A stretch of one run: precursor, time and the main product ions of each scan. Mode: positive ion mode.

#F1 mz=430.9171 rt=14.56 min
[89.0566,17 | 90.9716,8 | 133.0802,8 | 158.9634,31 | 226.9516,100 | 415.2558,18 | 424.2698,8 | 427.9999,9 | 428.2326,23 | 428.7354,17]

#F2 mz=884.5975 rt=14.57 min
[89.0559,17 | 133.0829,7 | 147.0819,10 | 149.0964,7 | 177.1104,12 | 226.9533,6 | 233.1905,25 | 277.2207,13 | 868.5720,8 | 884.6000,100]

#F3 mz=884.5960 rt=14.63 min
[89.0564,16 | 133.0827,33 | 150.0675,5 | 175.0964,8 | 177.1059,7 | 233.1927,9 | 277.2184,6 | 394.8299,5 | 826.5515,5 | 884.5974,100]

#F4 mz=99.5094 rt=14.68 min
[78.9926,28 | 88.0013,100 | 96.0046,39 | 97.0063,49 | 97.9489,13 | 98.0049,33]

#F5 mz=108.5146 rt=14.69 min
[82.9934,14 | 87.0002,100 | 96.0059,62 | 96.1268,5 | 105.0156,13]

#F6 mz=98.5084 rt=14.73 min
[74.9377,9 | 77.9937,23 | 86.9994,100 | 90.9438,3 | 96.0054,77 | 97.0057,19]

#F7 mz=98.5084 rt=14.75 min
[86.8896,10 | 87.0033,38 | 88.0000,27 | 90.9442,21 | 92.9383,8 | 96.0052,100]

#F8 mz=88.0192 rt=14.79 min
[85.0074,53 | 86.0008,100]

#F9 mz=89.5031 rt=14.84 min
[76.9992,7 | 77.9961,20 | 86.0024,6 | 87.0014,100]

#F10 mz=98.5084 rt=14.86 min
[77.9959,10 | 86.0028,10 | 86.9999,100 | 90.9451,10 | 91.9435,7 | 95.0073,10 | 96.0059,79]

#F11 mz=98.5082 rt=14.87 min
[86.9996,58 | 88.9479,4 | 89.0080,6 | 90.9420,5 | 96.0063,100 | 97.0041,4]

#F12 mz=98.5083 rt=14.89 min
[77.9948,3 | 79.0155,6 | 86.9996,67 | 88.0171,5 | 90.9427,15 | 96.0051,100 | 97.0060,12]

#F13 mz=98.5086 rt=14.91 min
[86.9999,85 | 88.9494,6 | 90.9433,5 | 96.0055,100 | 97.0079,8]

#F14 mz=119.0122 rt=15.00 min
[86.9808,8 | 87.0011,100 | 88.9658,6 | 90.9459,9 | 94.0093,8 | 96.0056,13 | 106.0098,13 | 113.9614,28 | 115.9637,9 | 116.9690,9]

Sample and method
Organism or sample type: Citrus sinensis
Mass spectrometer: maXis 4G
Sample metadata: extract: ethanol (100%); material: leaf
Project: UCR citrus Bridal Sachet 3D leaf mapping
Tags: citrus, orange, HLB, greening, leaf
